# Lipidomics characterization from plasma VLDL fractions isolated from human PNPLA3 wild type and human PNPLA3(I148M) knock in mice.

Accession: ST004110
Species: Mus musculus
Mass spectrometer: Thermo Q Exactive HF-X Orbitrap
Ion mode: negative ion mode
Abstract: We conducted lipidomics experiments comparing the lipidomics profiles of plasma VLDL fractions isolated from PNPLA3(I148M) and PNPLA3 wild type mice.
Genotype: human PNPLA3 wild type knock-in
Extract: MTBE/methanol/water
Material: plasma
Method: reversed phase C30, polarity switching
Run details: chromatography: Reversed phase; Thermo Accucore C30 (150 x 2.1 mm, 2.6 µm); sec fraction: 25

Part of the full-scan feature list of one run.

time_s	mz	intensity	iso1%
1228	264.934	7.6e4	-
1228	276.104	7.0e4	-
1228	262.989	1.2e5	-
1228	285.967	7.5e4	-
1228	397.369	7.1e4	-
1229	586.838	1.1e5	-
1229	213.099	8.5e4	-
1229	221.154	7.2e4	-
1229	578.870	6.0e4	-
1230	224.864	1.6e5	-
1230	236.106	1.1e5	-
1230	253.089	8.3e4	-
1230	208.073	8.1e4	-
1230	327.093	6.8e4	-
1230	300.976	6.7e4	-
1230	507.876	6.6e4	-
1231	484.955	1.4e5	-
1231	248.729	1.3e5	-
1231	250.159	9.5e4	-
1231	241.094	9.4e4	-
1231	247.796	9.2e4	-
1231	346.997	9.2e4	-
1231	506.872	8.1e4	-
1231	439.889	7.9e4	-
1231	644.960	7.4e4	-
1231	301.077	7.1e4	-
1231	208.049	7.1e4	-
1232	995.880	1.0e5	-
1232	597.546	6.8e4	-
1233	269.140	7.6e4	-
1233	536.929	6.4e4	-
1234	514.894	7.3e4	-
1234	334.027	6.9e4	-
1234	204.970	6.7e4	-
1234	618.868	1.2e5	-
1234	511.474	8.6e4	-
1234	455.412	7.9e4	-
1234	361.148	6.7e4	-
1234	301.524	6.0e4	-
1235	586.903	1.1e5	-
1235	399.150	6.9e4	-
1236	255.110	6.3e4	-
1237	346.872	2.9e5	-
1237	608.846	8.6e4	-
1237	203.020	8.3e4	-
1237	538.926	7.7e4	-
1237	604.851	7.3e4	-
1238	248.830	1.3e5	-
1238	793.630	8.6e4	-
1238	212.988	8.3e4	-
1238	568.892	8.0e4	-
1238	498.785	7.9e4	-
1238	315.142	7.7e4	-
1239	838.948	8.2e4	-
1239	635.636	7.7e4	-
1240	566.561	9.0e4	-
1240	253.089	8.9e4	-
1240	567.538	8.6e4	-
1240	231.049	7.5e4	-
1241	219.098	1.0e5	-
1241	427.156	7.8e4	-
1242	317.966	1.1e5	-
1242	247.094	8.7e4	-
1242	668.628	8.3e4	-
1242	224.860	7.4e4	-
1242	294.098	7.2e4	-
1242	292.090	1.3e5	-
1242	249.118	1.1e5	-
1242	262.124	9.2e4	-
1243	200.919	1.3e5	-
1243	333.939	7.1e4	-
1244	249.150	1.2e5	-
1244	384.084	8.9e4	-
1244	301.528	7.2e4	-
1244	383.119	6.3e4	-
1245	301.077	7.8e4	-
1246	472.912	7.9e4	-
1246	743.595	7.2e4	-
1247	213.099	8.0e4	-
1247	490.859	7.7e4	-
1248	248.730	1.0e5	-
1248	358.086	9.4e4	-
1248	372.127	8.0e4	-
1249	548.883	8.4e4	-
1249	249.034	7.3e4	-
1249	751.719	7.1e4	-
1250	294.179	1.3e5	-
1250	236.930	1.2e5	-
1250	285.967	1.1e5	-
1250	400.109	8.4e4	-
1250	249.214	7.9e4	-
1250	276.104	7.4e4	-
1250	286.116	7.0e4	-
1250	715.613	6.5e4	-
1250	510.882	1.1e5	-
1250	238.008	9.2e4	-
1250	737.581	8.7e4	-
1251	506.897	2.7e5	-
1251	572.822	9.7e4	-
1251	460.892	6.8e4	-
1251	401.925	6.0e4	-
1252	482.958	1.6e5	-
1252	236.106	1.1e5	-
1252	385.135	1.0e5	-
1252	471.943	6.4e4	-
1253	710.651	6.8e4	-
1254	854.962	9.7e4	-
1254	471.404	8.1e4	-
1254	771.964	6.0e4	-
1254	552.545	6.0e4	-
1255	731.623	1.1e5	-
1255	246.121	8.5e4	-
1255	399.150	7.7e4	-
1255	507.877	6.8e4	-
1256	248.896	2.9e5	-
1256	470.939	2.3e5	-
1256	483.443	1.0e5	-
1256	492.856	1.1e5	-
1256	566.560	8.3e4	-
1256	689.961	8.1e4	-
1257	269.140	9.8e4	-
1257	621.620	9.6e4	-
1257	253.089	8.8e4	-
1257	480.960	8.3e4	-
1258	397.369	1.1e5	-
1258	455.411	8.1e4	-
1258	400.109	6.6e4	-
1259	635.637	8.4e4	-
1259	258.122	7.8e4	-
1259	327.093	6.2e4	-
1259	208.049	6.0e4	-
1260	248.729	9.9e4	-
1260	608.846	7.0e4	-
1261	814.602	1.4e5	-
1261	798.608	9.4e4	-
1262	604.851	9.4e4	-
1262	618.868	8.3e4	-
1262	838.949	8.1e4	-
1262	229.108	6.8e4	-
1263	584.906	1.0e5	-
1263	202.918	1.0e5	-
1263	622.862	8.2e4	-
1264	623.599	1.1e5	-
1264	793.630	8.0e4	-
1264	702.588	7.1e4	-
1264	651.630	6.8e4	-
1265	247.094	9.9e4	-
1265	594.964	8.8e4	-
1265	356.901	6.5e4	-
1266	594.592	6.8e4	-
1266	213.099	6.2e4	-
1268	247.796	1.2e5	-
1268	250.159	1.1e5	-
1268	286.116	8.1e4	-
1268	375.164	8.1e4	-
1268	300.132	6.9e4	-
1269	304.126	8.9e4	-
1269	472.913	6.2e4	-
1270	542.855	1.1e5	-
1270	572.822	7.2e4	-
1271	466.945	1.3e5	-
1271	506.872	9.1e4	-
1271	253.089	8.4e4	-
1271	387.164	6.6e4	-
1271	552.877	2.6e5	-
1271	580.577	8.5e4	-
1272	516.919	2.9e5	-
1272	372.127	8.3e4	-
1272	429.136	7.6e4	-
1272	771.965	7.0e4	-
1272	404.929	6.2e4	-
1273	209.154	2.3e5	-
1273	248.729	1.5e5	-
1273	446.906	1.4e5	-
1273	249.214	1.2e5	-
1273	469.914	1.1e5	-
1273	308.916	1.0e5	-
1273	508.894	9.7e4	-
1273	266.910	9.4e4	-
1273	315.142	8.7e4	-
1274	306.919	2.9e5	-
1274	378.919	2.3e5	-
1274	468.942	2.3e5	-
1274	550.880	2.1e5	-
1274	442.895	2.0e5	-
1274	510.882	1.3e5	-
1274	421.942	1.3e5	-
1274	500.907	1.2e5	-
1274	537.901	1.0e5	-
1274	371.169	9.6e4	-
1274	402.985	9.4e4	-
1274	468.898	9.3e4	-
1274	548.883	8.5e4	-
1274	414.985	7.6e4	-
1274	474.908	6.2e4	-
1275	374.907	2.3e5	-
1275	346.998	1.8e5	-
1275	535.935	1.6e5	-
1275	204.970	1.6e5	-
1275	333.939	1.4e5	-
1275	321.944	1.3e5	-
1275	456.898	1.2e5	-
1275	367.907	1.2e5	-
1275	264.934	1.1e5	-
1275	588.835	1.1e5	-
1275	300.976	1.0e5	-
1275	401.926	1.0e5	-
1275	293.103	9.9e4	-
1275	279.010	9.9e4	-
1275	249.150	9.8e4	-
1275	584.841	9.5e4	-
1275	213.099	9.1e4	-
1275	276.104	8.4e4	-
1275	486.952	8.2e4	-
1275	402.885	7.8e4	-
1275	334.998	7.7e4	-
1275	243.118	6.9e4	-
1275	715.613	6.8e4	-
1275	303.132	6.1e4	-
1276	238.932	2.2e5	-
1276	467.948	1.6e5	-
1276	212.988	1.5e5	-
1276	396.891	1.2e5	-
1276	225.897	1.2e5	-
1276	376.904	1.0e5	-
1276	556.872	9.9e4	-
1276	342.053	9.5e4	-
1276	343.926	9.0e4	-
1276	538.961	8.8e4	-
1276	557.917	6.8e4	-
1276	625.906	6.4e4	-
1277	285.967	1.6e5	-
1277	489.930	1.4e5	-
1277	262.990	1.4e5	-
1277	514.894	1.2e5	-
1277	458.895	1.2e5	-
1277	344.091	1.1e5	-
1277	696.659	1.1e5	-
1277	400.109	1.0e5	-
1277	536.885	1.0e5	-
1277	266.075	9.7e4	-
1277	470.973	9.7e4	-
1277	208.049	9.2e4	-
1277	357.228	8.4e4	-
1277	246.121	8.3e4	-
1277	519.920	7.9e4	-
1277	403.159	6.7e4	-
1278	578.869	1.6e5	-
1278	439.889	1.5e5	-
1278	514.922	1.3e5	-
1278	362.942	1.2e5	-
1278	331.113	1.1e5	-
1278	400.910	1.1e5	-
1278	737.582	9.8e4	-
1278	470.913	8.8e4	-
1278	341.158	8.3e4	-
1278	582.881	8.0e4	-
1278	208.072	8.0e4	-
1278	255.110	7.3e4	-
1278	690.955	2.0e5	-
1278	540.858	1.8e5	-
1278	472.936	1.2e5	-
1278	597.546	1.1e5	-
1278	480.960	8.0e4	-
1278	274.977	7.8e4	-
1279	719.587	8.5e4	-
1279	471.404	7.7e4	-
1279	534.867	7.7e4	-
1280	361.148	8.7e4	-
1281	428.964	2.1e5	-
1281	239.129	8.6e4	-
1282	248.949	2.6e5	-
1282	348.870	1.3e5	-
1282	702.588	9.6e4	-
1283	584.906	9.8e4	-
1283	566.561	6.5e4	-
1284	743.596	1.0e5	-
1284	574.884	7.8e4	-
1285	262.075	1.6e5	-
1285	608.846	9.7e4	-
1285	269.140	8.2e4	-
1285	304.127	7.4e4	-
1285	663.667	7.0e4	-
1285	248.938	2.3e5	-
1285	572.888	1.2e5	-
1285	362.876	9.6e4	-
1286	243.060	1.1e5	-
1286	606.849	9.1e4	-
1286	375.164	7.6e4	-
1287	231.049	7.6e4	-
1287	485.162	7.4e4	-
1288	604.851	7.5e4	-
1288	229.108	6.3e4	-
1288	538.926	6.3e4	-
1288	468.451	6.3e4	-
1289	317.965	1.2e5	-
1289	620.864	1.2e5	-
1289	230.041	9.0e4	-
1289	247.094	7.7e4	-
1290	618.866	8.3e4	-
1290	586.903	8.2e4	-
1290	651.630	7.4e4	-
1290	227.115	7.2e4	-
1290	763.605	7.0e4	-
1291	793.630	1.2e5	-
1291	798.607	1.2e5	-
1291	756.946	8.2e4	-
1291	249.120	7.9e4	-
1291	635.636	7.9e4	-
1291	594.592	7.8e4	-
1291	427.106	6.8e4	-
1292	838.949	1.2e5	-
1292	510.882	8.1e4	-
1292	625.577	7.9e4	-
1293	719.587	1.0e5	-
1293	623.599	9.3e4	-
1293	246.121	8.8e4	-
1293	743.596	1.1e5	-
1295	239.129	1.0e5	-
1295	258.121	8.8e4	-
1296	300.081	1.5e5	-
1296	247.795	9.1e4	-
1296	341.158	8.0e4	-
1296	274.977	6.0e4	-
1298	224.865	1.7e5	-
1298	248.826	1.2e5	-
1298	490.859	1.0e5	-
1298	221.154	8.5e4	-
1298	301.525	8.1e4	-
1298	505.904	7.4e4	-
1298	327.093	6.8e4	-
1298	471.943	6.3e4	-
1298	519.920	6.2e4	-
1299	248.949	2.4e5	-
1299	262.075	1.6e5	-
1299	542.855	1.2e5	-
1299	249.116	1.1e5	-
1299	486.952	9.4e4	-
1299	421.942	9.2e4	-
1299	588.836	8.7e4	-
1299	460.892	7.6e4	-
1299	312.919	7.5e4	-
1299	507.877	6.5e4	-
1300	248.730	1.2e5	-
1300	537.901	8.5e4	-
1300	556.871	8.4e4	-
1300	383.354	7.8e4	-
1300	249.001	2.7e5	-
1300	508.894	9.8e4	-
1300	625.577	8.6e4	-
1300	399.150	7.3e4	-
1301	569.514	1.6e5	-
1301	586.838	1.4e5	-
1301	248.830	1.2e5	-
1301	506.873	9.6e4	-
1301	535.935	9.6e4	-
1301	384.921	9.1e4	-
1301	427.156	8.9e4	-
1301	225.897	8.5e4	-
1301	485.162	8.2e4	-
1301	307.109	7.4e4	-
1301	400.910	7.3e4	-
1301	702.588	7.3e4	-
1302	248.937	1.8e5	-
1302	723.687	1.6e5	-
1302	471.405	1.3e5	-
1302	724.690	1.2e5	-
1302	529.473	9.9e4	-
1303	536.864	1.9e5	-
1303	365.135	9.5e4	-
1303	202.918	8.1e4	-
1303	400.109	7.1e4	-
1303	510.498	6.9e4	-
1304	612.564	2.2e5	-
1304	285.967	1.4e5	-
1304	668.628	1.3e5	-
1304	212.988	1.2e5	-
1304	489.930	1.1e5	-
1304	578.870	1.1e5	-
1304	469.914	1.0e5	-
1304	333.939	1.0e5	-
1304	264.934	9.8e4	-
1304	713.622	9.5e4	-
1304	279.010	8.7e4	-
1304	710.651	8.7e4	-
1304	253.089	8.0e4	-
1304	608.607	7.7e4	-
1304	255.110	6.5e4	-
1305	249.051	2.5e5	-
1305	541.483	2.3e5	-
1305	353.955	2.3e5	-
1305	554.874	2.1e5	-
1305	522.912	1.0e5	-
1305	534.867	9.2e4	-
1305	393.130	7.8e4	-
1305	538.960	7.7e4	-
1305	274.977	7.6e4	-
1305	525.471	7.4e4	-
1305	362.941	6.7e4	-
1305	208.049	6.4e4	-
